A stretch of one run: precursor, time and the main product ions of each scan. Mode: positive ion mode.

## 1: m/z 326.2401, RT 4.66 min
97.1022 11
133.0858 14
149.0104 13
149.0819 14
159.0871 14
168.0882 15
169.1973 12
187.1021 14
188.1014 24
214.9911 10
224.0597 16
224.1515 100
225.1591 11
226.1508 12
261.1417 27
262.1427 13
264.1358 11
279.1499 16
285.2772 12
286.2936 15
309.2459 14
324.1460 12

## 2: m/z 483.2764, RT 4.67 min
87.0416 32
102.0694 36
146.0920 47
155.9905 34
177.1141 96
221.1403 31
250.1614 32
254.1369 51
261.1385 92
263.1223 42
265.9288 35
276.1527 35
279.1449 39
284.1852 36
297.1121 100
299.3421 40
308.1631 32
326.7353 36
344.0085 31
447.2970 42
481.2734 38
483.2778 67

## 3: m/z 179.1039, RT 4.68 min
119.0881 34
124.9931 37
136.0467 34
137.0410 9
139.0122 31
148.0641 32
157.0742 71
163.1140 38
179.1014 100

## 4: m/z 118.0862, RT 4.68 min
78.8531 2
100.0470 20
118.0858 100

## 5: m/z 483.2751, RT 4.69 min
89.0568 53
89.0731 32
107.0494 34
124.0824 45
131.0729 33
133.0870 76
134.0829 39
155.0979 36
163.9199 32
168.1026 48
188.1013 32
210.1161 45
261.1360 100
262.1428 35
265.1350 38
279.1106 45
279.1477 39
297.1135 79
319.1758 33
418.2166 39
447.3068 59
448.3051 34

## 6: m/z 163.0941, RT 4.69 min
102.9671 44
113.9659 28
129.1274 35
130.8272 44
131.0047 48
138.9864 40
140.0548 55
140.0768 100
142.0618 11
143.9923 38
149.0157 56
149.0867 72
158.0581 6
159.9658 29
163.0912 37

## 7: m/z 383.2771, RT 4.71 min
148.8634 7
169.1222 7
195.9994 7
206.1212 7
226.7816 8
227.1614 100
228.1693 7
229.0836 13
229.1619 11
230.1018 6
252.1272 7
254.0406 6
269.1347 7
296.1587 7
297.1173 6
307.1378 8
310.2429 6
313.1947 7
336.0719 6
349.1898 6
367.1877 6
381.3361 6

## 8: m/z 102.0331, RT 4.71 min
79.0173 53
85.7021 26
88.0244 86
99.5339 100

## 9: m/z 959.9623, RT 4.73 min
90.0609 80
115.0743 85
133.0865 77
146.1064 100
214.0971 68
227.1681 82
227.2010 69
253.1258 68
289.0990 65
388.1875 76
475.1394 72
498.2104 68
588.6532 70
621.2191 79
666.0026 66
678.1704 80
735.3585 76
757.0636 68
780.9722 77
840.5792 76
899.6987 72
959.9704 94

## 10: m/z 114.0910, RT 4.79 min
75.8753 5
114.0934 100

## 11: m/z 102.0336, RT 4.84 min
79.0177 55
84.9620 38
87.9845 9
88.0255 43
97.0284 100

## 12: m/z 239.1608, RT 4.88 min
83.0815 15
90.9801 15
152.9981 12
179.0996 10
200.1767 18
208.1382 18
211.0912 18
221.9932 17
224.1250 15
239.1634 100

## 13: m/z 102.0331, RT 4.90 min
79.0162 66
84.9602 21
88.0220 100
97.0286 28
97.1315 4
102.0352 22

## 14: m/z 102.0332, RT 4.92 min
79.0153 54
88.0225 100
88.1244 8
97.0270 51
100.0278 30

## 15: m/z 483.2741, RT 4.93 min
90.9801 30
133.0811 41
187.1024 42
189.0868 44
227.1560 37
243.1216 86
245.1402 38
261.1009 31
270.9739 42
277.0353 49
279.1304 68
297.1077 37
299.1046 47
306.8870 32
339.0522 33
342.2223 37
371.2289 38
381.1380 31
415.1891 34
443.1951 44
447.2953 100
457.0923 33

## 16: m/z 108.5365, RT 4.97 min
85.5861 59
87.0007 47
98.5118 100
98.5768 14
99.0135 16

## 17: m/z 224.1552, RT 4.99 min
93.0567 34
133.0971 22
159.9707 47
173.0902 57
177.9706 47
178.0953 36
178.8176 31
182.9968 59
190.0419 39
194.0614 53
197.8488 32
198.0530 66
199.9319 39
200.9761 59
203.1152 62
207.1411 41
224.1524 100

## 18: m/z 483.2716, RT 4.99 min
158.9690 50
185.0842 32
223.8808 31
234.9548 44
241.9569 57
261.1341 79
276.9921 31
277.1145 37
279.1066 57
297.1083 100
297.1787 51
300.1057 41
302.0823 34
308.0894 49
321.1282 46
331.2131 39
333.1443 38
338.0607 46
387.1106 44
415.0471 33
441.3176 37
483.2694 50

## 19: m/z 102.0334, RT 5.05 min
88.0212 100
97.0258 29
97.0709 6
97.9228 17

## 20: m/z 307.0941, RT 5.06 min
100.9698 50
136.0770 48
175.9848 58
196.0636 47
249.0936 48
249.1313 43
249.1550 41
261.1462 41
267.0972 42
278.1087 27
279.1706 44
289.1262 42
289.2108 28
289.2784 21
290.0498 52
290.0735 19
305.1037 48
307.0926 100

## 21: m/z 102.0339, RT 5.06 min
79.0167 84
88.0014 35
88.0223 100
89.8686 46
91.0238 12
97.0278 33
100.0331 55

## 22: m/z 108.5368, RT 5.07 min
87.0083 27
96.0083 38
97.5141 54
98.5129 100

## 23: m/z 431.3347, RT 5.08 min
114.9548 8
125.0597 8
128.9331 5
129.9033 7
133.0680 8
135.0214 5
153.0350 4
207.1040 12
213.8033 9
226.1653 10
227.1610 100
228.1695 18
231.0888 4
261.1362 12
274.2233 4
281.0634 11
331.7381 14
344.0524 7
381.9417 13
384.9782 12
403.2655 9
411.1160 7

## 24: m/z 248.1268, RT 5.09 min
132.0671 33
132.0846 50
133.0604 39
136.8315 44
161.0613 32
173.1374 43
186.9986 29
202.0797 39
203.0983 28
206.1096 58
216.0971 13
222.0968 30
226.1413 22
230.2163 29
231.1765 38
232.0720 28
248.1250 100

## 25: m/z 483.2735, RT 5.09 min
173.1557 62
187.0992 56
198.7672 66
203.1040 47
205.1183 84
207.0554 50
227.1592 53
228.1728 41
243.1264 50
260.8086 59
261.1405 100
276.1954 42
279.1391 51
281.1068 48
282.2745 62
297.9059 42
299.1115 59
348.0760 43
381.1677 54
408.2229 60
437.0601 50
464.2519 56

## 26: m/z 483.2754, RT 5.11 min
89.0637 62
187.1019 77
205.1178 49
241.0456 37
244.1575 57
256.1328 47
261.1276 100
261.1479 99
279.1104 55
279.1935 48
297.1121 54
297.1515 58
299.1105 40
328.1919 36
360.1739 38
371.2556 38
376.2210 44
381.1456 36
389.2219 40
445.1851 41
447.2764 38
467.3152 37

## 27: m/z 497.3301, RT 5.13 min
89.0731 6
107.0083 6
127.1247 5
133.0848 14
134.0898 5
159.1748 5
171.1375 100
172.1421 16
177.1152 12
202.1194 6
215.1682 7
226.9404 7
259.1868 10
265.1674 7
292.0540 6
347.0274 6
348.1653 6
383.1318 5
401.0612 6
413.1503 5
431.2530 7
497.3311 11

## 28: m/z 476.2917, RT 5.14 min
227.1591 49
261.1556 48
279.8085 69
282.3516 25
289.1261 44
315.1186 52
318.1254 33
329.0967 42
338.1598 52
350.8375 25
373.0738 14
381.2780 27
389.0300 33
404.0606 54
426.2476 36
430.1350 44
434.2347 35
442.3252 20
476.2986 100

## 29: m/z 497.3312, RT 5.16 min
104.1060 66
145.0462 56
171.1371 100
172.1396 48
206.0155 42
252.2755 35
261.1395 37
289.1293 32
290.1375 37
291.2153 36
293.2544 40
295.0819 53
295.1058 44
296.1689 38
299.1047 45
313.0539 54
359.1335 52
371.1830 38
371.2328 30
424.9965 52
428.1334 51
453.1947 30

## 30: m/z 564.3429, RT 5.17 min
161.0891 24
171.1421 22
173.1401 22
197.0110 31
199.1486 22
205.1205 23
232.1357 23
243.1212 28
262.1331 23
312.8535 25
357.1133 26
357.1546 23
363.0585 24
397.2601 24
439.1532 25
519.1205 27
521.3423 26
525.4036 21
528.4062 22
531.7612 23
539.1997 26
564.3405 100

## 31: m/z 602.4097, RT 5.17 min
89.0571 8
118.0855 3
130.1185 3
131.0698 7
133.0864 7
171.1380 93
172.1414 15
177.1082 5
221.1407 4
239.1479 4
347.2454 5
409.1830 4
453.2999 4
527.4006 3
531.5129 4
565.9410 3
576.3026 3
584.4874 4
585.3828 26
586.3766 8
587.3962 4
602.4084 100

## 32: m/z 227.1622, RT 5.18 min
90.9762 12
95.0831 8
97.0668 8
105.0369 11
111.1187 11
125.0352 6
149.0573 9
151.0371 11
161.9707 8
169.1220 10
188.9226 13
227.1604 100

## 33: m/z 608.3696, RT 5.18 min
89.0599 9
171.1315 9
209.7673 12
227.1587 14
243.1550 14
260.7602 11
323.9879 8
338.1044 8
369.1707 8
380.1136 9
381.1065 9
382.6877 11
403.2252 8
406.9823 11
435.6892 12
437.2300 7
454.9055 7
463.2368 8
463.2838 15
471.8941 12
600.7037 9
608.3660 100

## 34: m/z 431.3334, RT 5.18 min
135.0305 12
145.0005 4
158.9664 8
159.0817 11
163.1468 8
217.8978 8
224.1426 8
225.8273 6
225.8632 4
227.1606 100
228.1617 9
228.8487 4
229.1720 12
248.7951 4
261.1456 7
282.9092 15
283.0898 8
290.0965 9
291.0691 7
395.0991 10
403.2452 6
411.8333 5

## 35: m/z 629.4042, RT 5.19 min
89.0590 11
117.0896 8
133.0914 25
146.0869 8
164.9852 9
171.1380 100
172.1377 26
177.1070 8
177.1440 8
215.1627 9
221.1444 10
227.1617 12
259.1960 9
264.9955 16
303.2132 10
304.2039 9
347.2505 15
363.0391 10
400.3004 9
453.3169 8
525.8085 9
589.1538 9

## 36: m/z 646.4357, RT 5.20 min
89.0618 7
117.0946 7
131.0660 7
133.0876 12
171.1379 100
172.0457 7
172.1395 6
175.0969 6
177.1152 6
222.1502 7
243.1490 8
265.1511 7
305.0023 8
371.0757 6
399.0331 6
463.1004 7
505.9250 6
525.0026 8
575.1965 6
629.4084 9
629.5408 8
646.4346 39

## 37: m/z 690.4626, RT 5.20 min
88.8687 9
127.1134 23
133.0844 18
171.1383 100
172.1381 38
173.1374 8
177.1178 14
199.1289 11
243.1645 9
255.0078 7
303.1823 7
303.2149 14
315.1396 9
341.0978 8
394.0846 8
410.0526 8
427.1302 9
564.9678 8
624.8658 8
674.5405 7
674.9175 7
690.4603 92

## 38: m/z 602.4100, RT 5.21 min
89.0581 93
155.0954 100
171.1379 78
187.0938 78
200.1344 81
223.1290 74
284.1715 74
302.1654 82
361.0461 64
378.8709 78
378.9483 73
403.0939 66
415.2539 67
456.3062 89
503.3572 68
517.4052 85
522.7321 70
528.7717 67
542.3663 66
570.9515 74
582.5815 71
583.0903 84

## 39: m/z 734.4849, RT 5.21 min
89.0605 8
131.0729 8
133.0822 10
171.1384 100
172.1391 16
177.1098 8
215.1746 10
259.1916 8
280.0079 8
297.0624 7
303.2239 15
310.1972 10
323.0907 10
396.0009 7
404.1123 14
527.4058 7
572.8912 9
591.0958 7
717.4638 15
718.4664 9
732.6918 8
734.4907 76

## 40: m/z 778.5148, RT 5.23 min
89.0575 17
130.8341 11
133.0789 14
168.0356 13
171.1380 96
172.1380 19
178.1114 16
215.1718 14
227.1681 13
295.3553 17
301.1023 17
301.2127 15
398.9301 14
415.1084 22
442.8062 15
445.0639 14
524.9847 18
527.3925 14
581.0571 15
762.4964 15
762.8124 15
778.5222 100

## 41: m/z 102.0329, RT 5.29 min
79.0173 27
84.9566 29
88.0228 100
97.0271 63

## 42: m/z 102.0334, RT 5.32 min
79.0158 50
82.0212 17
84.9559 14
88.0222 100
91.0256 19
92.1138 13
95.0891 12
97.0276 21

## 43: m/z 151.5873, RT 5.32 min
115.9974 84
132.9482 53
147.7570 100
149.3514 36

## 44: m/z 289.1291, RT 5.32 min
131.0024 62
149.0139 49
166.9730 50
195.1321 47
205.1035 43
206.1126 32
211.0422 25
220.9390 59
223.0728 41
223.1195 100
225.1232 40
249.1470 49
261.1366 42
261.1974 65
266.0846 29
271.1311 34
276.1262 50
279.1522 40
287.1317 59

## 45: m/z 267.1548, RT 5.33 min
119.0534 40
135.0398 55
135.0769 25
195.1312 100
204.1473 70
228.1639 64
249.0966 50
251.1118 55

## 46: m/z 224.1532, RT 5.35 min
121.0289 76
121.0661 58
140.9668 47
145.9671 40
159.9759 33
164.9855 19
165.0519 35
177.1311 38
187.0015 44
192.2409 21
193.0814 48
203.1211 48
206.1869 21
209.1893 15
217.1095 36
224.1537 100

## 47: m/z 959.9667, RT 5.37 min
140.0735 74
249.1559 60
274.8984 90
317.9619 62
345.9650 67
423.9477 81
429.9407 79
478.7684 74
522.1229 58
538.9362 59
541.3063 78
576.9521 85
588.9853 62
630.9179 62
642.7473 56
647.1547 74
749.0270 59
754.2319 59
822.9597 71
904.5400 79
926.0712 77
959.9717 100

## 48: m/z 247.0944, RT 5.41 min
121.0288 11
127.0730 17
143.0085 9
143.0371 13
161.0259 11
173.0902 13
179.1448 8
191.0079 4
209.0971 3
217.0419 8
225.1409 11
228.1637 10
245.0902 6
247.0940 100

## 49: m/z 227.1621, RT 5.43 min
94.0374 4
97.0647 7
112.0827 4
121.0275 7
122.0307 6
125.0575 4
133.1178 5
135.1128 4
151.0362 3
153.1264 9
154.1288 3
158.9652 4
164.1566 3
166.0600 4
169.1188 3
177.1204 3
195.1384 10
209.1115 4
209.1541 11
210.1275 4
210.1477 5
227.1613 100

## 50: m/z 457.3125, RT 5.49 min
76.8761 14
102.0976 17
135.1232 23
220.0192 17
222.8087 15
244.1826 13
248.0811 25
253.1435 100
254.1421 17
262.9224 18
273.1908 20
298.1498 11
303.1561 22
313.0049 14
324.9339 15
325.0880 13
326.0457 16
331.2063 21
345.1562 13
355.2339 13
357.3653 15
419.0750 12

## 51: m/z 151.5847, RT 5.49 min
79.0545 57
131.0002 37
135.1001 100
140.0714 54
149.0165 50

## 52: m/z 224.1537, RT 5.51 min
85.1032 77
121.0266 100
122.0304 32
131.0001 28
138.9676 22
139.0395 26
141.9622 36
150.9762 37
165.0490 31
166.0571 27
182.9781 27
192.8505 19
199.1233 20
200.9368 21
207.0097 24
224.1533 39

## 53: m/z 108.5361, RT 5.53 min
87.0047 44
95.4713 36
98.0151 44
98.5133 100

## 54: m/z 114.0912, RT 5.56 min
101.9831 3
114.0914 100

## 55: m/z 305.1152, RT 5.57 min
107.0700 16
113.0573 5
160.9908 14
171.1552 8
187.0993 14
203.9521 10
238.0827 16
258.0391 8
283.9874 8
305.1129 100

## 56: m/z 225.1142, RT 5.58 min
87.0806 60
101.0637 82
113.0911 74
121.0253 100
139.9866 74
149.0770 72
151.1131 67
153.1950 81
165.0519 38
167.1349 33
177.0755 22
183.0535 53
184.0554 90
195.1349 56
196.0969 86
200.9744 82
208.1784 83
209.1540 76
225.1143 79

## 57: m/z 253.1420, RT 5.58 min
85.0977 65
151.0984 52
176.9882 19
179.1104 75
207.0842 54
212.1382 17
212.2511 18
212.9294 63
235.1776 56
253.1424 100

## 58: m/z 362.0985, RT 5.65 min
85.0225 8
151.0385 43
152.0449 18
229.0854 100
229.1437 9
230.0863 25
236.0074 11
241.0179 12
256.0056 17
257.0000 10
260.0291 22
267.0314 19
275.0205 9
285.0445 13
288.0384 9
301.0155 17
303.0554 47
303.1268 9
304.0599 13
305.0161 16
321.0616 72
322.0704 29

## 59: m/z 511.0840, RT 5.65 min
105.0344 57
133.0788 14
184.0445 13
191.1371 13
239.9841 13
245.0312 16
256.0151 12
258.0102 14
261.1458 13
266.0614 15
283.0131 13
285.3557 12
301.0092 20
302.0203 14
315.9865 12
319.0309 20
320.0235 21
321.0620 29
378.0626 16
433.0358 29
472.2271 13
511.0824 100

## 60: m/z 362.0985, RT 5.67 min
105.0329 29
151.0349 51
172.0690 18
193.1320 21
229.0885 100
230.0911 59
249.1747 26
250.0950 17
267.0329 36
270.0222 16
274.0115 42
285.0434 32
286.0376 18
287.0505 24
289.0580 19
302.0150 19
303.0519 64
306.0062 18
319.0310 32
321.0661 56
322.0729 35
324.0274 29

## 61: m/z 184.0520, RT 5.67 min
93.0644 34
113.0064 48
115.9566 39
122.0127 100
123.0161 66
125.9884 39
131.0176 66
137.0897 43
140.0758 39
143.0299 60
151.0054 56
152.0307 99
154.9937 41
159.9581 49
161.0360 46
167.0113 43
170.0436 58
173.0444 48
175.9369 55
177.9838 41
182.0433 37
184.0527 58

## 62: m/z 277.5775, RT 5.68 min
80.9462 46
113.0952 41
125.9862 55
130.0891 44
151.0444 40
169.0832 44
169.1246 33
171.0067 56
202.0710 38
202.8999 32
204.0944 35
229.0743 44
230.0955 29
233.1270 30
234.1358 28
255.0425 47
257.0593 58
266.0673 100
267.0804 35
268.0397 44
268.0657 42
276.0102 30

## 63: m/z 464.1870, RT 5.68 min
89.1218 30
150.9589 28
151.0273 30
215.8865 35
229.0860 100
229.1165 42
230.0930 33
256.0467 30
257.0721 26
285.0432 40
298.3072 30
303.0542 68
305.0714 33
321.0595 71
322.0729 25
325.0659 30
337.1584 26
353.1307 31
359.0428 30
424.1481 25
431.1698 25
436.0753 28

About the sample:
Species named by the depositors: Homo sapiens
Instrument: maXis
Material: personal beauty product
Method: UPLC-Q-TOF maXis positive mode
Dataset: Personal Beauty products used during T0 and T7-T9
